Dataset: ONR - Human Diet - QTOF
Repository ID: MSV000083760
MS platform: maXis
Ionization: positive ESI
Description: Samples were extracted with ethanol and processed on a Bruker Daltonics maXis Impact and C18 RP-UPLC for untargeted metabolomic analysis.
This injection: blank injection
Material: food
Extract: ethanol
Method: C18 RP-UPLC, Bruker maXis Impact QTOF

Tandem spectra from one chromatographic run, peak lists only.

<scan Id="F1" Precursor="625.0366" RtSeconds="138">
<mz>477.9892 540.0062 558.0168 622.0286 623.0320</mz>
<relInt>5 12 4 100 18</relInt>
</scan>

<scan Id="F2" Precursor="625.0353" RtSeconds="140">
<mz>477.9901 540.0057 558.0173 622.0287 623.0323</mz>
<relInt>4 11 4 100 17</relInt>
</scan>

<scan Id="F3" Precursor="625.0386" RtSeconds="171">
<mz>477.9903 540.0060 558.0173 622.0289 623.0320</mz>
<relInt>4 11 4 100 18</relInt>
</scan>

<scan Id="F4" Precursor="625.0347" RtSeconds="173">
<mz>477.9893 540.0061 558.0173 622.0289 623.0320</mz>
<relInt>4 11 3 100 17</relInt>
</scan>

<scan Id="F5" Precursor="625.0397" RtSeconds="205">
<mz>477.9898 540.0059 558.0162 622.0286 623.0318</mz>
<relInt>4 12 4 100 17</relInt>
</scan>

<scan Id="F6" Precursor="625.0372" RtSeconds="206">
<mz>477.9900 540.0064 558.0165 622.0287 623.0318</mz>
<relInt>4 11 3 100 18</relInt>
</scan>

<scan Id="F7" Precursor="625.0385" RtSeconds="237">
<mz>477.9903 540.0062 558.0166 622.0291 623.0324</mz>
<relInt>5 11 4 100 18</relInt>
</scan>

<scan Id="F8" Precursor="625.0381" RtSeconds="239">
<mz>477.9899 540.0065 558.0169 622.0288 623.0314</mz>
<relInt>4 10 3 100 18</relInt>
</scan>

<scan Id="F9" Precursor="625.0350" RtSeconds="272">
<mz>477.9889 540.0056 558.0173 622.0287 623.0316</mz>
<relInt>4 11 3 100 18</relInt>
</scan>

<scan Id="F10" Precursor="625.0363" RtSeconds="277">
<mz>477.9894 540.0065 558.0165 622.0289 623.0319</mz>
<relInt>5 12 4 100 18</relInt>
</scan>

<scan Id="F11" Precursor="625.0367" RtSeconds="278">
<mz>477.9894 540.0057 558.0173 622.0288 623.0317</mz>
<relInt>4 12 4 100 17</relInt>
</scan>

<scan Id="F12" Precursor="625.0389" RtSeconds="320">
<mz>477.9899 540.0061 558.0170 622.0288 623.0323</mz>
<relInt>4 11 4 100 18</relInt>
</scan>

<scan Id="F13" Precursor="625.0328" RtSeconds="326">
<mz>477.9899 540.0063 558.0158 622.0289 623.0316</mz>
<relInt>4 12 4 100 18</relInt>
</scan>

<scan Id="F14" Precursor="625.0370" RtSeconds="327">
<mz>477.9902 540.0059 558.0171 622.0288 623.0319</mz>
<relInt>5 11 4 100 17</relInt>
</scan>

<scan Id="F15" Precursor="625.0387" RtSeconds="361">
<mz>477.9900 540.0060 558.0172 622.0288 623.0312</mz>
<relInt>4 11 4 100 18</relInt>
</scan>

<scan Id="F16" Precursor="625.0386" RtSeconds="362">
<mz>477.9889 540.0054 558.0159 622.0285 623.0317</mz>
<relInt>4 11 3 100 17</relInt>
</scan>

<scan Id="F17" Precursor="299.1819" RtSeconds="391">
<mz>88.0758 102.0913 253.1738 284.2977 299.1831</mz>
<relInt>52 24 29 74 100</relInt>
</scan>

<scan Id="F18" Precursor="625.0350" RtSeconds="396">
<mz>477.9907 540.0067 558.0161 622.0284 623.0320</mz>
<relInt>4 11 4 100 17</relInt>
</scan>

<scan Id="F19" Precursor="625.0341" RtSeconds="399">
<mz>477.9899 540.0062 558.0166 622.0286 623.0316</mz>
<relInt>4 11 3 100 17</relInt>
</scan>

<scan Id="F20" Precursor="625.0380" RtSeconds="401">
<mz>477.9895 540.0061 558.0159 622.0292 623.0324</mz>
<relInt>4 11 3 100 17</relInt>
</scan>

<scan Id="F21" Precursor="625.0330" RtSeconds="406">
<mz>477.9892 540.0065 558.0175 622.0289 623.0316</mz>
<relInt>5 12 3 100 19</relInt>
</scan>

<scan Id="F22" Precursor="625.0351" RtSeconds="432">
<mz>477.9888 540.0056 558.0163 622.0287 623.0314</mz>
<relInt>5 11 3 100 17</relInt>
</scan>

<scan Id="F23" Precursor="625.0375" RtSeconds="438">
<mz>477.9896 540.0059 558.0176 622.0288 623.0318</mz>
<relInt>4 12 4 100 18</relInt>
</scan>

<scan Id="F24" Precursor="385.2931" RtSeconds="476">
<mz>82.9478 297.2737 324.3272 385.2935</mz>
<relInt>4 5 21 100</relInt>
</scan>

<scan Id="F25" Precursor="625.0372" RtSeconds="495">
<mz>477.9902 540.0063 558.0166 622.0288 623.0323</mz>
<relInt>5 12 4 100 16</relInt>
</scan>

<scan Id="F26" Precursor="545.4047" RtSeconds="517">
<mz>371.1692 545.4030</mz>
<relInt>3 100</relInt>
</scan>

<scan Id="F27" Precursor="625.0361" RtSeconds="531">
<mz>477.9892 540.0063 558.0165 622.0287 623.0305</mz>
<relInt>4 11 4 100 17</relInt>
</scan>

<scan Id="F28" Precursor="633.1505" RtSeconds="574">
<mz>73.0484 223.0625 224.0641 225.0469 267.0009 267.9910 268.9973 281.0524 283.0536 285.0146 287.0068 299.0613 300.0631 301.0603 302.0638 342.0161 355.0689 356.0708 357.0678 358.0687 359.0330 361.0276 362.0353 372.1053 373.1028 430.0887 631.4892 633.1496</mz>
<relInt>1 3 2 2 1 1 1 2 1 1 1 2 1 2 1 1 3 3 7 2 1 1 1 1 1 1 1 100</relInt>
</scan>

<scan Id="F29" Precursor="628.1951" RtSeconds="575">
<mz>73.0461 149.0455 207.0323 223.0636 224.0659 225.0434 226.0427 266.9990 268.0009 281.0535 285.0105 286.0136 287.0062 297.0820 299.0622 300.0631 301.0620 341.0175 355.0702 356.0706 357.0684 359.0298 361.0307 371.1016 372.1015 373.0984 429.0889 625.0378</mz>
<relInt>9 6 14 53 13 19 5 20 6 15 29 8 7 5 44 10 5 13 100 40 21 20 5 26 8 5 6 7</relInt>
</scan>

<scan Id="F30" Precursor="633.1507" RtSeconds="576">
<mz>181.0831 223.0642 266.9956 270.9810 299.0619 300.0695 301.0625 311.2938 355.0667 357.0709 361.0279 633.1497</mz>
<relInt>5 7 4 3 4 3 4 5 3 10 4 100</relInt>
</scan>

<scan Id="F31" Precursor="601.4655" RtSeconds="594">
<mz>284.8184 601.4688</mz>
<relInt>6 100</relInt>
</scan>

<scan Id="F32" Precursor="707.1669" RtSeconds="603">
<mz>73.0467 150.0479 184.8909 207.0307 223.0609 224.0628 225.0480 226.0389 266.9955 268.0056 281.0497 285.0071 299.0611 302.0645 355.0721 356.0704 357.0660 358.0653 361.0280 371.1070 372.1015 373.0958 430.0885 431.0805 433.0857 447.1170 705.5364 707.1666</mz>
<relInt>1 1 1 1 4 1 1 1 1 1 2 2 2 1 4 3 5 2 2 1 1 1 2 2 1 1 2 100</relInt>
</scan>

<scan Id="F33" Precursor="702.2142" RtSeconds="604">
<mz>73.0466 149.0439 223.0638 224.0659 225.0431 266.9964 281.0523 285.0110 286.0107 297.0806 299.0618 300.0676 301.0596 341.0181 342.0163 355.0710 356.0696 357.0689 359.0279 360.0267 361.0266 371.1004 372.1048 373.0995 429.0888 430.0882 431.0901 445.1161</mz>
<relInt>9 9 31 11 14 13 16 24 7 8 41 11 7 19 7 100 31 23 39 11 6 35 10 12 25 11 7 13</relInt>
</scan>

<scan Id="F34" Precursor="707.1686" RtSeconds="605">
<mz>167.0572 184.8889 223.0638 224.0681 225.0587 266.9957 281.0501 284.8119 285.0085 287.0102 299.0628 300.0594 301.0613 341.0192 343.0146 355.0701 356.0730 357.0677 358.0713 359.0278 360.0286 361.0238 372.1031 373.1004 431.0944 704.4208 705.5353 707.1681</mz>
<relInt>1 1 2 2 2 1 1 1 3 1 3 2 2 1 2 3 3 5 1 2 1 2 1 2 2 1 1 100</relInt>
</scan>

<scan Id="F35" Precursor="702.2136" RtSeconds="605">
<mz>149.0468 209.0783 223.0636 224.0677 225.0435 266.9997 281.0519 282.0483 285.0110 297.0800 298.0820 299.0622 300.0633 301.0634 341.0161 342.0098 355.0708 356.0718 357.0665 359.0287 360.0331 361.0293 371.1034 372.1033 373.0868 429.0917 430.0904 431.0832</mz>
<relInt>7 6 50 10 13 20 22 6 27 10 6 49 16 7 20 6 100 36 17 43 10 10 21 10 8 26 8 10</relInt>
</scan>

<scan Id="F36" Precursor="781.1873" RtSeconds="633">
<mz>149.0438 167.0553 184.0740 223.0628 224.0636 281.0515 282.0520 285.0101 287.0053 299.0615 300.0651 301.0580 341.0190 342.0185 343.0140 355.0709 356.0717 357.0692 358.0673 359.0280 360.0294 361.0263 371.1008 372.1062 373.1023 429.0834 430.0876 781.1872</mz>
<relInt>2 2 12 5 2 2 2 4 2 5 3 4 2 2 2 12 8 11 3 4 3 2 2 2 3 2 2 100</relInt>
</scan>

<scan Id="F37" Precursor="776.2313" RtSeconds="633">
<mz>149.0434 167.0549 223.0630 224.0665 225.0440 266.9992 281.0515 285.0113 297.0818 299.0627 300.0627 301.0550 341.0200 342.0179 355.0703 356.0711 357.0689 358.0685 359.0291 360.0277 361.0248 371.1008 372.1009 373.0959 415.0385 429.0883 430.0895 445.1171</mz>
<relInt>9 6 33 6 11 13 23 19 10 41 11 8 17 6 100 37 20 6 31 11 6 31 8 5 6 24 8 8</relInt>
</scan>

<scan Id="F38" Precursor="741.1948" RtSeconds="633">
<mz>73.0462 147.0653 149.0443 167.0558 207.0316 221.0856 225.0443 239.0951 240.0972 281.0502 282.0516 283.0479 285.0098 299.0613 300.0619 301.0580 326.9657 341.0184 344.9773 355.0677 356.0729 359.0275 360.0300 361.0279 415.0358 416.0356 429.0887 503.1066</mz>
<relInt>8 16 34 29 9 13 23 30 13 57 17 8 17 100 31 18 8 22 16 24 6 44 17 9 29 11 10 7</relInt>
</scan>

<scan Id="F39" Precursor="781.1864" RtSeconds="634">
<mz>107.9643 137.0568 167.0559 177.0848 184.0741 223.0648 225.0405 266.9977 281.0489 285.0141 299.0639 300.0670 301.0537 355.0706 356.0695 357.0637 358.0688 359.0288 360.0319 361.0270 371.0972 372.1010 373.0989 429.0861 431.0843 432.0881 447.1227 781.1863</mz>
<relInt>4 3 4 3 72 6 3 3 6 4 7 6 3 17 5 8 8 6 4 6 5 3 5 4 3 4 3 100</relInt>
</scan>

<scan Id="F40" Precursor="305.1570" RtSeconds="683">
<mz>247.0888 249.1099 252.9083 303.1374 305.1567</mz>
<relInt>5 7 5 14 100</relInt>
</scan>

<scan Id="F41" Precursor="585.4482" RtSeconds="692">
<mz>123.0398 137.0585 179.0683 181.0840 197.0777 209.0783 221.1114 223.0964 235.1299 237.1118 239.0906 255.1186 267.1170 295.1158 295.1903 307.1503 323.1066 329.1622 529.3879 530.3926 582.3502 585.4479</mz>
<relInt>3 1 2 4 4 2 2 2 4 2 1 2 3 2 1 2 1 1 6 3 2 100</relInt>
</scan>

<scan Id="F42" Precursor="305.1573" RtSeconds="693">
<mz>167.9948 181.0830 303.1440 305.1573</mz>
<relInt>11 5 15 100</relInt>
</scan>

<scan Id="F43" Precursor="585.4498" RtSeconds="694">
<mz>109.0655 121.0601 123.0403 137.0596 163.0723 177.0900 179.0684 181.0813 197.0776 209.0783 221.1138 225.1092 237.1091 249.1104 251.0891 269.1402 281.1340 295.1061 295.1463 333.1623 353.2198 357.1458 423.2364 529.3889 582.3622 583.2753 583.3062 585.4470</mz>
<relInt>5 5 12 7 5 8 5 7 7 5 6 7 8 6 8 5 6 5 9 6 5 6 5 10 5 8 7 100</relInt>
</scan>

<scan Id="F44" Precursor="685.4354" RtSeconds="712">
<mz>685.4349</mz>
<relInt>100</relInt>
</scan>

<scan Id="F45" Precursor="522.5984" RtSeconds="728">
<mz>123.0440 165.0535 179.0665 179.1042 181.0875 191.1031 193.0853 195.1000 221.1118 225.0729 235.1306 251.1339 270.3179 295.1591 298.3424 311.1465 319.1970 335.1913 347.2181 353.1985 391.2044 463.2529 481.2323 519.2628 519.3666 520.3318 520.4121 522.5979</mz>
<relInt>3 3 3 3 2 2 3 3 3 3 3 2 4 3 2 3 2 2 3 3 3 3 3 3 5 3 2 100</relInt>
</scan>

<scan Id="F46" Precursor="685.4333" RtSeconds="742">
<mz>123.0424 165.0491 181.0834 197.0811 223.0962 251.1260 311.1469 384.2087 429.0807 465.2407 683.3487 683.4398 685.4359</mz>
<relInt>4 3 7 3 5 8 4 4 4 3 3 9 100</relInt>
</scan>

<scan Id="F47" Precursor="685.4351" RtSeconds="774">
<mz>123.0404 177.0891 193.0847 197.0783 209.0800 221.0778 221.1164 237.1091 237.1434 247.0932 329.1548 351.1825 369.1866 381.1926 413.2173 682.3684 683.3452 683.4336 685.4360</mz>
<relInt>5 4 5 4 4 3 4 4 3 3 5 3 4 3 3 3 4 8 100</relInt>
</scan>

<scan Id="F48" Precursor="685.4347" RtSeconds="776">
<mz>179.0683 183.0591 193.0839 197.0787 209.0784 237.1084 267.1273 277.1386 295.1529 307.1507 313.1655 329.1565 683.4243 685.4373</mz>
<relInt>7 6 5 7 9 6 5 6 8 7 6 8 17 100</relInt>
</scan>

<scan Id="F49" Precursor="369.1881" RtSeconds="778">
<mz>123.0413 135.0011 177.0867 181.0832 197.0773 223.0985 237.1126 251.1238 267.1643 293.1707 295.1519 307.1503 309.1327 367.1694 367.2081 369.1851</mz>
<relInt>70 55 28 54 32 41 100 32 29 30 44 31 29 69 49 76</relInt>
</scan>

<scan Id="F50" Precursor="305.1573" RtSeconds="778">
<mz>91.0532 167.9967 249.1135 303.1414 305.1562</mz>
<relInt>7 5 8 33 100</relInt>
</scan>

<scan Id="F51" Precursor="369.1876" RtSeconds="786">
<mz>64.9779 90.9771 179.0704 181.0843 183.0632 223.0878 235.1269 237.1104 367.1917</mz>
<relInt>40 50 83 65 41 64 39 100 58</relInt>
</scan>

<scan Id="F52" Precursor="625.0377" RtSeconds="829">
<mz>477.9898 540.0054 558.0164 622.0290 623.0322</mz>
<relInt>4 11 4 100 18</relInt>
</scan>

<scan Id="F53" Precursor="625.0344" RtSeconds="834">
<mz>477.9891 540.0062 558.0173 622.0290 623.0318</mz>
<relInt>4 11 4 100 18</relInt>
</scan>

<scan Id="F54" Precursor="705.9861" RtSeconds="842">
<mz>582.0270 602.0283 622.0375 644.0133 645.0142 705.9846</mz>
<relInt>5 20 6 100 12 24</relInt>
</scan>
